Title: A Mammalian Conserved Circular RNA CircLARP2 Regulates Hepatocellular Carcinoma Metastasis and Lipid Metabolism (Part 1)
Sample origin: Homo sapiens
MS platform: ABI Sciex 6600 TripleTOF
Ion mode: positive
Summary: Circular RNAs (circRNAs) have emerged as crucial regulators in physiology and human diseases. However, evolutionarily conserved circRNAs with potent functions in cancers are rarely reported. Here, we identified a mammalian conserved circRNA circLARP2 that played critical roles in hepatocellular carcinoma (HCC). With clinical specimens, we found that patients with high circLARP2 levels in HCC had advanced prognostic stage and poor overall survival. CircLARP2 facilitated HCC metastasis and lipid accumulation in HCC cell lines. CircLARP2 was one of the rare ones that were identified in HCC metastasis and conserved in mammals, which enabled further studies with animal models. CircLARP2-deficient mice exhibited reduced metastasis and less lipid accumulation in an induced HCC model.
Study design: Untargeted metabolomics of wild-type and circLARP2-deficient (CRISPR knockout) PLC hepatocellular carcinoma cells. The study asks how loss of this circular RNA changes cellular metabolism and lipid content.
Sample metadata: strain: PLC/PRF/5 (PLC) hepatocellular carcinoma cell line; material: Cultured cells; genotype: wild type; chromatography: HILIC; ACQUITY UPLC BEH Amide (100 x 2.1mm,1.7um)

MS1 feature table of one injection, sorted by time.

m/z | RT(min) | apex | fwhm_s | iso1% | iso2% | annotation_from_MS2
1494.145 | 10.45 | 1.8e8 | 5 | 87 | 45 |
776.557 | 10.45 | 4.1e7 | 6 | 58 | 13 | C45H79NO7P+
605.549 | 10.45 | 3.8e7 | 7 | 49 | 13 | C39H73O4+
862.630 | 10.47 | 6.3e7 | 6 | 52 | 18 | C50H88NO8P [M+H]+
730.573 | 10.48 | 9.0e7 | 7 | - | - |
1520.160 | 10.52 | 8.7e8 | 9 | 94 | 50 |
760.583 | 10.55 | 1.2e10 | 10 | 47 | 13 | C42H82NO8P [M+H]+
1524.174 | 10.57 | 4.3e7 | 7 | - | - |
1546.176 | 10.61 | 3.5e8 | 8 | 95 | 50 |
1549.187 | 10.62 | 7.0e7 | 7 | 24 | - |
810.599 | 10.64 | 1.6e8 | 8 | 51 | - | C46H84NO8P [M+H]+
792.552 | 10.65 | 3.4e8 | 6 | 48 | - |
790.611 | 10.65 | 3.1e7 | 10 | - | - |
1572.192 | 10.67 | 2.8e8 | 7 | 99 | 55 |
794.559 | 10.67 | 4.5e7 | 7 | 22 | - |
1578.145 | 10.67 | 3.9e7 | 4 | 99 | 46 |
786.598 | 10.68 | 7.6e9 | 10 | 49 | 13 | C44H85NO8P+
836.614 | 10.68 | 1.2e8 | 8 | 54 | 16 |
651.533 | 10.68 | 7.6e7 | 6 | 52 | 12 |
790.558 | 10.69 | 5.7e7 | 14 | - | - |
605.549 | 10.69 | 5.7e7 | 10 | 43 | 10 | C39H73O4+
538.518 | 10.71 | 7.8e7 | 6 | 34 | 7 | Cer 34:1;O2, C34H67NO3 [M+H]+
520.508 | 10.72 | 2.8e8 | 6 | 38 | 9 | Cer 34:1;O2, C34H67NO3 [M+H-H2O]+
264.268 | 10.72 | 7.4e7 | 6 | 19 | - |
732.588 | 10.73 | 2.1e8 | 8 | 49 | 11 | C41H82NO7P [M+H]+
808.581 | 10.73 | 3.1e7 | 10 | - | - |
776.557 | 10.74 | 4.2e7 | 10 | 60 | 18 | C45H79NO7P+
768.551 | 10.76 | 4.1e7 | 7 | 53 | - |
758.603 | 10.77 | 1.0e8 | 7 | 57 | - |
770.603 | 10.77 | 8.5e7 | 15 | 45 | 9 |
756.588 | 10.77 | 2.9e7 | 10 | 48 | - | C43H83NO7P+
818.604 | 10.78 | 5.9e8 | 6 | 53 | - |
750.541 | 10.80 | 1.4e8 | 7 | 51 | - |
748.583 | 10.82 | 5.7e8 | 9 | 47 | 12 | C41H82NO8P [M+H]+
768.588 | 10.83 | 2.4e8 | 8 | 53 | - | PC O-36:4, C44H82NO7P [M+H]+
631.565 | 10.83 | 7.7e7 | 6 | 48 | 11 | C41H75O4+
718.573 | 10.83 | 6.8e7 | 6 | - | - |
812.614 | 10.86 | 6.1e8 | 10 | 50 | 15 | C46H87NO8P+
726.541 | 10.86 | 5.9e7 | 7 | 42 | 13 |
796.619 | 10.88 | 1.6e8 | 9 | 47 | 10 |
794.604 | 10.88 | 1.3e8 | 13 | 53 | - | C46H84NO7P [M+H]+
1504.131 | 10.88 | 2.9e7 | 9 | 92 | - |
733.621 | 10.90 | 4.9e7 | 7 | 42 | 13 | C41H85N2O6P [M+H]+
718.536 | 10.91 | 1.5e9 | 8 | 45 | 11 | C39H77NO8P+
577.518 | 10.91 | 7.2e8 | 7 | 39 | 9 | C37H69O4+
1436.066 | 10.91 | 1.4e8 | 5 | 86 | 42 |
708.510 | 10.91 | 8.5e7 | 6 | 54 | 15 |
680.479 | 10.91 | 4.0e7 | 5 | 36 | 16 |
663.452 | 10.92 | 4.6e8 | 6 | 48 | 11 |
607.390 | 10.92 | 5.1e7 | 6 | 35 | 11 |
809.652 | 10.92 | 4.9e7 | 8 | 57 | 18 |
1462.081 | 10.93 | 9.1e7 | 7 | 94 | 41 |
1486.082 | 10.93 | 7.4e7 | 5 | 89 | - |
764.572 | 10.93 | 4.2e7 | 6 | 55 | - |
688.526 | 10.93 | 4.0e7 | 8 | 43 | 9 | C38H74NO7P [M+H]+
738.542 | 10.94 | 3.3e7 | 7 | 44 | - |
820.619 | 10.95 | 3.9e8 | 9 | 52 | - | C48H86NO7P [M+H]+
768.552 | 10.97 | 7.4e8 | 7 | 50 | 14 |
627.533 | 10.97 | 2.1e8 | 7 | 45 | 10 | C41H71O4+
1512.097 | 10.98 | 7.4e7 | 6 | 92 | 44 |
1488.094 | 11.00 | 6.3e7 | 8 | 87 | 52 |
846.635 | 11.00 | 6.3e7 | 8 | 50 | - | C50H88NO7P [M+H]+
744.552 | 11.01 | 1.2e9 | 9 | 43 | 12 |
603.533 | 11.01 | 4.8e8 | 9 | 42 | 11 | C39H71O4+
794.567 | 11.01 | 1.0e8 | 6 | 53 | 15 | C45H81NO8P+
718.572 | 11.03 | 2.5e9 | 7 | 45 | - | C40H80NO7P [M+H]+
1436.142 | 11.03 | 3.6e7 | 5 | 84 | 45 | C80H161N2O14P2+
568.565 | 11.05 | 6.7e7 | 7 | 36 | 8 | C36H74NO3+
1462.159 | 11.06 | 6.5e7 | 4 | 82 | - |
836.615 | 11.06 | 3.1e7 | 7 | 51 | - |
1488.171 | 11.09 | 1.4e8 | 6 | 96 | - |
744.588 | 11.10 | 4.6e9 | 8 | 47 | - |
822.634 | 11.13 | 1.5e8 | 9 | 49 | 16 |
1490.183 | 11.13 | 8.5e7 | 11 | - | - |
1518.184 | 11.13 | 6.4e7 | 8 | 96 | - |
1514.187 | 11.13 | 5.7e7 | 7 | 86 | - |
774.599 | 11.14 | 1.2e9 | 11 | 48 | 13 |
770.604 | 11.14 | 1.0e9 | 9 | 51 | - |
794.604 | 11.14 | 3.0e8 | 7 | 53 | - | PC O-38:5, C46H84NO7P [M+H]+
1464.169 | 11.14 | 4.6e7 | 10 | 89 | - |
776.557 | 11.16 | 4.9e8 | 7 | 53 | - | C45H79NO7P+
1491.189 | 11.17 | 7.5e7 | 8 | - | - |
1520.207 | 11.17 | 4.1e7 | 18 | 90 | - |
635.539 | 11.17 | 3.3e7 | 8 | 49 | 11 |
720.588 | 11.20 | 1.5e9 | 8 | 46 | 11 | C40H83NO7P+
800.614 | 11.20 | 5.7e8 | 9 | 50 | 15 | C45H86NO8P [M+H]+
1466.185 | 11.20 | 6.7e7 | 8 | 79 | 44 |
752.557 | 11.20 | 5.2e7 | 21 | 54 | - |
1516.200 | 11.20 | 4.2e7 | 12 | 102 | - |
726.541 | 11.23 | 8.0e7 | 7 | 48 | 13 |
746.603 | 11.27 | 6.7e9 | 10 | 46 | 12 |
1492.202 | 11.27 | 2.1e8 | 9 | 93 | 45 |
768.586 | 11.28 | 5.8e7 | 12 | 49 | - |
778.572 | 11.33 | 1.0e8 | 8 | 51 | 16 | C45H81NO7P+
1518.217 | 11.33 | 6.4e7 | 8 | 91 | - |
772.619 | 11.34 | 1.4e9 | 10 | 48 | 12 | C44H87NO7P+
796.619 | 11.34 | 2.5e8 | 9 | 50 | - |
822.635 | 11.38 | 1.3e8 | 9 | 48 | 14 | C48H88NO7P [M+H]+
732.588 | 11.40 | 1.4e8 | 9 | 52 | - | C41H82NO7P [M+H]+
676.526 | 11.41 | 5.5e7 | 7 | 44 | 9 |
794.567 | 11.41 | 4.2e7 | 7 | 52 | - | C45H81NO8P+
629.549 | 11.44 | 2.9e7 | 9 | 44 | 11 | C41H73O4+
770.567 | 11.45 | 8.1e7 | 9 | 47 | - | C43H81NO8P+
838.630 | 11.45 | 8.1e7 | 9 | 54 | 18 |
826.630 | 11.45 | 6.6e7 | 12 | 53 | - |
862.630 | 11.45 | 3.5e7 | 6 | 57 | - | C50H88NO8P [M+H]+
591.533 | 11.47 | 5.9e7 | 8 | 41 | 9 | C38H71O4+
812.614 | 11.49 | 3.5e8 | 7 | 51 | - | C46H87NO8P+
758.604 | 11.49 | 2.7e8 | 8 | 46 | - | C43H84NO7P [M+H]+
732.552 | 11.49 | 1.6e8 | 8 | 45 | 12 |
704.548 | 11.49 | 1.5e8 | 8 | - | - |
561.523 | 11.49 | 1.4e8 | 8 | 42 | - | C37H69O3+
1404.078 | 11.49 | 9.7e7 | 6 | 94 | 43 | C78H153N2O14P2+
364.260 | 11.50 | 4.8e7 | 8 | 20 | 3 |
702.541 | 11.52 | 1.4e9 | 8 | 43 | - | C39H77NO7P+
339.289 | 11.52 | 5.8e7 | 9 | 26 | 3 | C21H39O3+
1454.092 | 11.52 | 4.5e7 | 6 | 90 | 52 |
846.635 | 11.52 | 4.1e7 | 7 | 52 | - | C50H88NO7P [M+H]+
752.557 | 11.53 | 4.2e8 | 6 | 49 | 13 |
728.557 | 11.53 | 3.7e8 | 8 | 49 | 13 | C41H79NO7P+
734.604 | 11.53 | 2.6e8 | 8 | 45 | 11 |
778.573 | 11.53 | 1.3e8 | 6 | 53 | 15 |
760.619 | 11.53 | 1.1e8 | 10 | - | - |
864.646 | 11.53 | 8.4e7 | 7 | 57 | 17 | C50H90NO8P [M+H]+
798.633 | 11.53 | 5.2e7 | 12 | 47 | - |
758.567 | 11.53 | 5.2e7 | 10 | 42 | - | C42H81NO8P+
1430.092 | 11.53 | 4.2e7 | 6 | 86 | 45 |
611.539 | 11.53 | 3.4e7 | 6 | 39 | 12 |
820.619 | 11.54 | 4.7e7 | 7 | 56 | - | C48H86NO7P [M+H]+
587.539 | 11.54 | 3.7e7 | 8 | 42 | - | C39H71O3+
684.201 | 11.59 | 3.9e7 | 6 | 59 | 50 |
762.598 | 11.60 | 6.7e8 | 6 | 48 | 12 | C42H84NO8P [M+H]+
785.651 | 11.60 | 4.4e8 | 6 | 49 | 12 | C45H89N2O6P [M+H]+
759.636 | 11.65 | 1.9e8 | 7 | 32 | - | C43H88N2O6P+
788.614 | 11.70 | 5.8e9 | 10 | 50 | 14 | C44H86NO8P [M+H]+
814.630 | 11.70 | 1.7e9 | 13 | 52 | 15 | C46H88NO8P [M+H]+
1576.223 | 11.72 | 1.7e8 | 8 | 96 | 53 |
1602.238 | 11.72 | 8.2e7 | 9 | 104 | 52 |
811.666 | 11.78 | 6.2e8 | 9 | 53 | 14 | SM 42:3;O2, C47H91N2O6P [M+H]+
734.604 | 11.78 | 8.4e7 | 9 | 48 | - | C41H84NO7P [M+H]+
770.568 | 11.79 | 1.4e8 | 6 | 44 | 13 | C43H81NO8P+
810.597 | 11.81 | 6.6e7 | 22 | - | - | C44H86NNaO8P+
629.549 | 11.81 | 3.7e7 | 6 | 51 | 16 |
785.652 | 11.82 | 2.9e8 | 7 | 48 | 13 | C45H89N2O6P [M+H]+
798.635 | 11.85 | 7.4e7 | 13 | 57 | 13 | PC O-38:3, C46H88NO7P [M+H]+
760.619 | 11.92 | 2.0e8 | 12 | 49 | 11 | C43H87NO7P+
548.539 | 11.92 | 1.6e8 | 7 | 41 | 8 | C36H70NO2+
846.635 | 11.92 | 1.3e8 | 7 | 60 | - | C50H88NO7P [M+H]+
836.612 | 11.92 | 5.5e7 | 10 | 47 | - | C46H88NNaO8P+
588.531 | 11.92 | 4.3e7 | 5 | 38 | - |
824.650 | 11.92 | 3.6e7 | 21 | 55 | - | C48H91NO7P+
778.573 | 11.92 | 3.6e7 | 7 | 50 | - |
264.268 | 11.92 | 2.9e7 | 6 | 17 | - |
566.549 | 11.95 | 3.9e7 | 7 | 43 | 10 | Cer 36:1;O2, C36H71NO3 [M+H]+
840.646 | 11.96 | 2.1e8 | 12 | 54 | 16 |
776.615 | 11.96 | 7.4e7 | 9 | 47 | - | C43H87NO8P+
796.620 | 12.01 | 8.3e7 | 9 | 50 | - |
768.550 | 12.03 | 3.3e7 | 11 | 49 | - |
754.573 | 12.03 | 3.2e7 | 12 | 55 | 13 | C43H81NO7P+
746.568 | 12.04 | 1.3e9 | 8 | 45 | 12 |
605.549 | 12.04 | 5.2e8 | 8 | 44 | 10 | C39H73O4+
772.583 | 12.04 | 1.3e8 | 8 | 46 | 14 | C43H83NO8P+
1492.129 | 12.04 | 1.1e8 | 6 | 94 | 45 |
786.636 | 12.04 | 7.0e7 | 8 | 28 | - |
631.565 | 12.04 | 4.3e7 | 8 | 50 | 13 | C41H75O4+
787.667 | 12.06 | 7.5e7 | 8 | 44 | 13 |
1337.865 | 12.06 | 3.2e7 | 8 | 99 | - |
716.556 | 12.09 | 6.1e7 | 8 | 44 | - | C40H79NO7P+
802.630 | 12.10 | 2.0e8 | 22 | 52 | 16 | PC 37:1, C45H88NO8P [M+H]+
760.583 | 12.10 | 9.2e7 | 29 | 49 | - | C42H82NO8P [M+H]+
761.652 | 12.10 | 9.0e7 | 5 | 50 | 14 |
848.651 | 12.11 | 2.6e8 | 8 | 58 | 18 |
1468.923 | 12.11 | 6.6e7 | 6 | 84 | 41 |
866.661 | 12.12 | 3.9e7 | 10 | 51 | 17 |
799.668 | 12.17 | 7.1e8 | 8 | 53 | 15 | C46H92N2O6P+
746.604 | 12.17 | 3.3e8 | 9 | 47 | - |
798.635 | 12.21 | 1.6e8 | 9 | - | - |
821.650 | 12.21 | 5.3e7 | 7 | - | - |
828.646 | 12.22 | 1.0e8 | 11 | 49 | 20 | C47H91NO8P+
772.619 | 12.23 | 1.2e9 | 11 | 47 | - | C44H87NO7P+
794.601 | 12.27 | 8.2e7 | 10 | 46 | - |
822.634 | 12.27 | 3.6e7 | 8 | 49 | - |
1197.794 | 12.31 | 4.8e7 | 7 | 75 | 26 |
804.588 | 12.31 | 3.0e7 | 7 | 51 | - | C47H82NO7P [M+H]+
770.602 | 12.33 | 5.9e7 | 6 | 47 | - |
748.619 | 12.35 | 7.5e8 | 8 | 47 | 13 | C42H86NO7P [M+H]+
565.566 | 12.35 | 4.5e7 | 6 | 40 | 7 |
754.573 | 12.35 | 3.7e7 | 7 | 48 | 15 |
596.596 | 12.39 | 7.8e7 | 7 | 43 | 10 |
1134.785 | 12.40 | 1.8e8 | 7 | 68 | 25 |
1156.767 | 12.40 | 9.7e7 | 8 | 67 | 24 |
630.617 | 12.40 | 6.9e7 | 7 | 53 | 12 | C42H80NO2+
1116.775 | 12.40 | 5.5e7 | 7 | 66 | 24 |
774.635 | 12.41 | 9.3e8 | 11 | 50 | 13 | C44H89NO7P+
806.604 | 12.41 | 3.7e7 | 7 | 51 | 14 |
799.636 | 12.41 | 3.5e7 | 14 | - | - |
772.583 | 12.46 | 3.6e7 | 9 | - | - | C43H83NO8P+
850.667 | 12.47 | 1.0e8 | 10 | 55 | 18 | PC O-42:5, C50H92NO7P [M+H]+
796.617 | 12.47 | 7.3e7 | 10 | 45 | - |
824.651 | 12.47 | 6.8e7 | 10 | 53 | - | C48H90NO7P [M+H]+
1108.770 | 12.47 | 5.6e7 | 8 | 62 | 25 |
1130.752 | 12.47 | 5.1e7 | 7 | 63 | 25 |
704.557 | 12.55 | 5.9e7 | 6 | 45 | 10 |
800.650 | 12.56 | 2.1e8 | 9 | 49 | 11 |
752.555 | 12.61 | 3.1e7 | 8 | 51 | - |
730.573 | 12.62 | 3.8e8 | 9 | 46 | 11 | C41H81NO7P+
994.715 | 12.62 | 7.3e7 | 5 | 63 | 20 |
589.554 | 12.62 | 4.0e7 | 8 | 47 | 11 | C39H73O3+
758.220 | 12.62 | 3.9e7 | 6 | - | - |
759.221 | 12.63 | 3.1e7 | 6 | 73 | 37 |
762.635 | 12.65 | 4.5e7 | 7 | 49 | 13 | C43H89NO7P+
972.732 | 12.66 | 2.0e8 | 6 | 60 | 20 | C54H101NO13 [M+H]+
630.617 | 12.66 | 1.0e8 | 6 | 47 | 12 | C42H80NO2+
954.722 | 12.66 | 9.6e7 | 6 | 62 | 21 |
790.630 | 12.67 | 3.3e7 | 9 | 47 | - | PC 36:0, C44H88NO8P [M+H]+
1626.359 | 12.71 | 1.2e8 | 6 | 109 | 61 |
813.682 | 12.72 | 5.6e9 | 8 | 53 | 15 | C47H93N2O6P [M+H]+
946.717 | 12.74 | 4.8e7 | 8 | 47 | 19 | C52H99NO13 [M+H]+
1600.345 | 12.77 | 4.4e7 | 6 | 108 | 57 |
787.667 | 12.80 | 2.1e9 | 8 | 51 | 14 |
842.661 | 12.80 | 3.2e8 | 12 | 55 | 15 | C48H92NO8P [M+H]+
756.589 | 12.80 | 4.3e7 | 9 | 50 | - | C43H83NO7P+
577.518 | 12.82 | 3.0e7 | 6 | 43 | 8 | C37H69O4+
816.646 | 12.83 | 4.0e8 | 9 | 52 | 15 | PC 38:1, C46H90NO8P [M+H]+
809.649 | 12.84 | 1.5e8 | 8 | 51 | 16 |
617.510 | 12.84 | 5.5e7 | 6 | 40 | 9 |
339.289 | 12.87 | 4.4e7 | 6 | 23 | - | C21H39O3+
839.699 | 12.87 | 4.0e7 | 9 | 54 | 15 |
868.677 | 12.89 | 8.5e7 | 11 | 55 | 16 | C50H95NO8P+
643.526 | 12.89 | 7.2e7 | 6 | 40 | 10 |
835.664 | 12.92 | 1.9e8 | 24 | 52 | 15 | C47H93N2NaO6P+
602.586 | 13.04 | 1.0e8 | 6 | 43 | - | Cer 40:2;O2, C40H77NO3 [M+H-H2O]+
642.578 | 13.04 | 4.3e7 | 6 | 48 | 13 |
620.597 | 13.04 | 3.1e7 | 6 | 41 | - |
832.662 | 13.10 | 3.2e8 | 6 | 54 | 16 |
576.570 | 13.10 | 9.4e7 | 6 | 42 | 8 |
792.669 | 13.11 | 4.2e8 | 5 | 53 | 16 |
810.680 | 13.11 | 2.7e8 | 5 | 56 | 17 | HexCer 42:2;O2, C48H91NO8 [M+H]+
630.617 | 13.11 | 1.9e8 | 5 | 46 | 11 |
264.268 | 13.11 | 3.8e7 | 8 | 20 | 2 |
774.599 | 13.11 | 3.4e7 | 10 | 45 | - |
815.698 | 13.12 | 4.1e8 | 8 | 52 | - |
817.705 | 13.16 | 5.9e7 | 8 | 21 | 2 |
628.601 | 13.17 | 2.5e8 | 6 | 49 | - | C42H79NO3 [M+H-H2O]+
766.654 | 13.17 | 1.5e8 | 7 | 53 | 14 | C46H89NO8 [M+H-H2O]+
784.664 | 13.17 | 9.2e7 | 6 | 53 | 15 | HexCer 40:1;O2, C46H89NO8 [M+H]+
604.601 | 13.17 | 7.2e7 | 6 | 43 | 10 |
646.612 | 13.17 | 7.0e7 | 6 | 48 | - | C42H79NO3 [M+H]+
668.594 | 13.17 | 6.7e7 | 6 | 45 | 11 |
1339.881 | 13.17 | 4.5e7 | 8 | 78 | 38 |
837.680 | 13.17 | 3.3e7 | 11 | 48 | - |
806.646 | 13.18 | 1.5e8 | 6 | 53 | 14 |
1361.863 | 13.18 | 4.4e7 | 8 | 80 | 33 |
789.683 | 13.20 | 1.1e8 | 8 | 53 | 14 | C45H93N2O6P [M+H]+
876.682 | 13.20 | 4.7e7 | 9 | 55 | - |
602.586 | 13.24 | 8.1e7 | 6 | 45 | - | C40H76NO2+
827.700 | 13.25 | 1.5e8 | 9 | 56 | 16 |
642.578 | 13.25 | 3.4e7 | 5 | 46 | 10 |
982.715 | 13.25 | 3.2e7 | 5 | 57 | 20 |
849.681 | 13.25 | 3.1e7 | 8 | - | - |
800.651 | 13.32 | 1.1e8 | 12 | - | - |
826.667 | 13.32 | 4.5e7 | 12 | - | - |
801.683 | 13.34 | 5.6e8 | 8 | 52 | 14 |
823.665 | 13.34 | 1.4e8 | 8 | 53 | 15 |
1177.828 | 13.37 | 3.0e7 | 9 | 75 | 30 |
1199.810 | 13.39 | 7.5e7 | 9 | 68 | 27 |
776.651 | 13.47 | 4.1e7 | 11 | 52 | 14 | C44H90NO7P [M+H]+
1136.801 | 13.50 | 2.3e8 | 7 | 68 | 26 |
1158.783 | 13.50 | 1.9e8 | 8 | 68 | 25 |
802.665 | 13.50 | 1.1e8 | 8 | 55 | 14 |
632.633 | 13.50 | 9.6e7 | 7 | 46 | 11 | C42H82NO2+
1118.791 | 13.50 | 7.1e7 | 7 | 66 | 26 |
852.682 | 13.52 | 3.6e7 | 9 | 57 | 23 |
616.601 | 13.57 | 1.2e8 | 7 | 45 | - | Cer 41:2;O2, C41H79NO3 [M+H-H2O]+
656.594 | 13.57 | 6.3e7 | 6 | 47 | 11 |
634.612 | 13.57 | 3.6e7 | 7 | 46 | 10 | Cer 41:2;O2, C41H79NO3 [M+H]+
590.586 | 13.64 | 4.5e7 | 7 | 43 | 9 | Cer 39:1;O2, C39H77NO3 [M+H-H2O]+
624.628 | 13.67 | 3.3e7 | 6 | 45 | 10 |
758.604 | 13.67 | 3.2e7 | 11 | 50 | 10 |
820.662 | 13.69 | 1.1e8 | 6 | 55 | - |
780.669 | 13.69 | 6.0e7 | 6 | 54 | 16 |
798.680 | 13.69 | 4.1e7 | 7 | 53 | 15 | HexCer 41:1;O2, C47H91NO8 [M+H]+
996.730 | 13.74 | 1.5e8 | 6 | 62 | 22 |
603.531 | 13.74 | 3.3e7 | 6 | 42 | - |
616.602 | 13.75 | 3.6e7 | 6 | 47 | - |
264.268 | 13.75 | 3.4e7 | 6 | 20 | - |
974.748 | 13.76 | 3.5e8 | 6 | 61 | 22 | Hex2Cer 42:1;O2, C54H103NO13 [M+H]+
870.692 | 13.76 | 2.6e8 | 8 | 56 | 18 | C50H96NO8P [M+H]+
841.714 | 13.76 | 2.0e8 | 7 | 57 | 17 | C49H98N2O6P+
956.737 | 13.76 | 1.9e8 | 6 | 60 | 20 |
632.633 | 13.76 | 1.8e8 | 6 | 49 | 11 | C42H82NO2+
844.677 | 13.78 | 8.9e7 | 16 | 53 | - | PC 40:1, C48H94NO8P [M+H]+
619.526 | 13.78 | 5.4e7 | 5 | 46 | 9 |
896.708 | 13.78 | 3.4e7 | 8 | 56 | 19 |
647.457 | 13.82 | 7.1e8 | 7 | 47 | 12 |
815.698 | 13.85 | 4.5e9 | 9 | 53 | 15 | C47H96N2O6P+
1630.390 | 13.86 | 9.8e7 | 6 | 106 | 59 |
837.680 | 13.93 | 2.8e8 | 14 | 52 | 15 |
1318.231 | 14.08 | 5.7e7 | 7 | 97 | 42 |
630.617 | 14.09 | 1.2e9 | 8 | 47 | - | C42H80NO2+
648.627 | 14.09 | 3.6e8 | 7 | 48 | 12 | Cer 42:2;O2, C42H81NO3 [M+H]+
670.609 | 14.09 | 2.0e8 | 8 | 48 | 11 |
612.607 | 14.09 | 8.9e7 | 7 | 47 | - |
794.685 | 14.18 | 8.5e8 | 6 | 54 | 15 | C48H93NO8 [M+H-H2O]+
604.601 | 14.18 | 5.7e8 | 7 | 44 | 10 | C40H78NO2+
812.695 | 14.18 | 5.5e8 | 6 | 55 | 16 | HexCer 42:1;O2, C48H93NO8 [M+H]+
834.677 | 14.18 | 4.0e8 | 9 | 53 | 17 |
632.632 | 14.18 | 3.9e8 | 7 | 45 | 11 |
622.612 | 14.18 | 1.5e8 | 7 | 47 | 10 | Cer 40:1;O2, C40H79NO3 [M+H]+
264.268 | 14.18 | 1.4e8 | 11 | 18 | - |
829.715 | 14.18 | 1.3e8 | 6 | 54 | 16 |
644.594 | 14.18 | 6.1e7 | 7 | 44 | 9 |
614.622 | 14.18 | 5.9e7 | 5 | 44 | 14 |
586.591 | 14.18 | 4.7e7 | 7 | 42 | 10 |
852.646 | 14.18 | 3.1e7 | 7 | 56 | 20 |
1646.368 | 14.20 | 3.8e7 | 6 | 112 | 65 |
817.714 | 14.22 | 8.6e7 | 9 | 54 | 15 |
630.617 | 14.28 | 3.3e8 | 6 | 46 | - | C42H80NO2+
670.610 | 14.28 | 1.0e8 | 8 | 48 | - |
648.628 | 14.28 | 8.8e7 | 7 | 48 | - | C42H81NO3 [M+H]+
650.644 | 14.46 | 4.3e7 | 7 | 47 | - |
624.628 | 14.53 | 3.2e7 | 7 | 48 | 9 | Cer 40:0;O2, C40H81NO3 [M+H]+
644.633 | 14.58 | 3.4e7 | 7 | 49 | - | C43H82NO2+
618.617 | 14.66 | 2.4e8 | 7 | 47 | 11 | C41H80NO2+
658.610 | 14.66 | 1.1e8 | 7 | 46 | 11 |
636.628 | 14.66 | 6.6e7 | 7 | 49 | 11 | Cer 41:1;O2, C41H81NO3 [M+H]+
898.724 | 14.71 | 4.0e7 | 12 | 62 | - | C52H100NO8P [M+H]+
872.709 | 14.80 | 6.3e7 | 10 | 56 | 18 | C50H98NO8P [M+H]+
647.557 | 14.80 | 5.5e7 | 6 | 42 | 9 |
658.648 | 15.06 | 3.7e7 | 7 | 49 | - | C44H84NO2+
650.643 | 15.13 | 3.1e8 | 7 | 47 | 12 | Cer 42:1;O2, C42H83NO3 [M+H]+
264.268 | 15.14 | 9.3e7 | 7 | 19 | 2 |
632.632 | 15.16 | 1.3e9 | 7 | 48 | 12 | C42H82NO2+
672.625 | 15.16 | 2.1e8 | 9 | 46 | 11 |
614.622 | 15.16 | 1.0e8 | 6 | 47 | 12 |
1322.262 | 15.16 | 7.9e7 | 7 | 90 | 46 |
652.659 | 15.46 | 3.2e7 | 8 | 48 | 11 |
646.648 | 15.59 | 3.6e7 | 7 | 49 | 12 | Cer 43:1;O2, C43H85NO3 [M+H-H2O]+
882.731 | 15.86 | 1.1e8 | 6 | 67 | 23 |
636.664 | 15.86 | 5.2e7 | 6 | 46 | 11 |
660.664 | 15.95 | 6.7e7 | 6 | 49 | 13 | C44H86NO2+
1373.946 | 15.97 | 5.1e7 | 9 | 87 | 38 |
1390.973 | 15.97 | 3.1e7 | 11 | 85 | 42 |
547.471 | 16.00 | 6.5e7 | 10 | 39 | - | C35H63O4+
575.502 | 16.01 | 8.3e7 | 12 | 41 | 9 |
1399.962 | 16.05 | 7.5e7 | 7 | 86 | 41 |
1416.988 | 16.05 | 5.6e7 | 8 | 86 | 48 |
573.487 | 16.05 | 5.3e7 | 11 | 44 | - |
1425.977 | 16.11 | 4.3e7 | 9 | 91 | 43 |
969.834 | 16.26 | 6.3e7 | 9 | 64 | 21 |
1375.962 | 16.36 | 3.3e7 | 8 | 85 | 42 |
1423.958 | 16.36 | 3.3e7 | 11 | 87 | - |
575.502 | 16.38 | 2.7e8 | 12 | 40 | - |
1401.977 | 16.38 | 1.5e8 | 9 | 89 | 40 |
1419.003 | 16.38 | 1.1e8 | 9 | 92 | 41 |
863.689 | 16.40 | 6.2e8 | 6 | 64 | 22 |
880.715 | 16.40 | 4.6e8 | 6 | 67 | 22 |
885.671 | 16.40 | 3.1e7 | 6 | 62 | 21 |
908.747 | 16.42 | 4.1e8 | 6 | 68 | 25 |
1427.992 | 16.45 | 1.4e8 | 8 | 84 | 38 |
1445.019 | 16.45 | 9.2e7 | 9 | 85 | 52 |
766.690 | 16.45 | 5.8e7 | 7 | 47 | 22 | TG 44:1, C47H88O6 [M+NH4]+
792.706 | 16.47 | 9.3e7 | 8 | 54 | - |
794.719 | 16.47 | 4.4e7 | 7 | 51 | 15 |
547.471 | 16.48 | 3.3e7 | 16 | 37 | - | C35H63O4+
601.518 | 16.50 | 1.4e8 | 11 | 47 | - | C39H69O4+
820.736 | 16.50 | 7.8e7 | 8 | 54 | 16 |
1471.035 | 16.50 | 3.3e7 | 9 | 85 | 90 |
818.721 | 16.52 | 7.1e7 | 9 | 60 | - |
1454.008 | 16.52 | 5.1e7 | 8 | 87 | 41 |
846.752 | 16.53 | 5.7e7 | 10 | 57 | 21 |
1415.993 | 16.57 | 3.7e7 | 7 | 89 | 41 |
589.518 | 16.57 | 3.1e7 | 11 | 42 | - | C38H69O4+
894.752 | 16.68 | 6.8e7 | 6 | 69 | - | TG 54:7, C57H96O6 [M+NH4]+
922.782 | 16.68 | 5.7e7 | 6 | 59 | - |
948.799 | 16.69 | 4.2e7 | 7 | 64 | - |
920.768 | 16.70 | 6.4e7 | 7 | 66 | - |
806.721 | 16.71 | 4.9e7 | 7 | 57 | - | TG 47:2, C50H92O6 [M+NH4]+
834.752 | 16.71 | 3.9e7 | 7 | 55 | 19 |
1421.019 | 16.72 | 5.4e7 | 7 | 83 | 45 |
1430.008 | 16.74 | 1.6e8 | 8 | 86 | 39 |
1447.034 | 16.74 | 1.1e8 | 8 | 89 | 56 |
1403.993 | 16.74 | 7.8e7 | 8 | 85 | 41 |
1023.880 | 16.74 | 3.8e7 | 7 | 71 | 25 |
832.737 | 16.74 | 3.7e7 | 8 | 62 | - | TG 49:3, C52H94O6 [M+NH4]+
1451.988 | 16.74 | 3.5e7 | 10 | 88 | - |
844.737 | 16.74 | 3.1e7 | 21 | 63 | - | TG 50:4, C53H94O6 [M+NH4]+
603.533 | 16.76 | 1.7e8 | 9 | 43 | 10 |
1475.062 | 16.76 | 4.0e7 | 9 | 69 | 30 |
601.518 | 16.80 | 9.0e7 | 8 | 46 | - |
1456.024 | 16.80 | 6.7e7 | 8 | 92 | 46 |
1473.050 | 16.80 | 4.8e7 | 9 | 93 | - |
896.768 | 16.84 | 6.2e7 | 12 | 64 | - |
870.752 | 16.84 | 5.7e7 | 7 | 60 | - |
898.781 | 16.84 | 4.6e7 | 7 | 55 | - |
924.798 | 16.84 | 4.1e7 | 6 | 62 | 24 |
768.706 | 16.90 | 8.1e7 | 6 | 53 | 16 |
799.677 | 16.90 | 3.9e7 | 6 | 49 | 16 |
794.721 | 16.91 | 4.9e8 | 6 | 55 | 20 |
549.487 | 16.91 | 2.3e8 | 6 | 42 | 9 | C35H65O4+
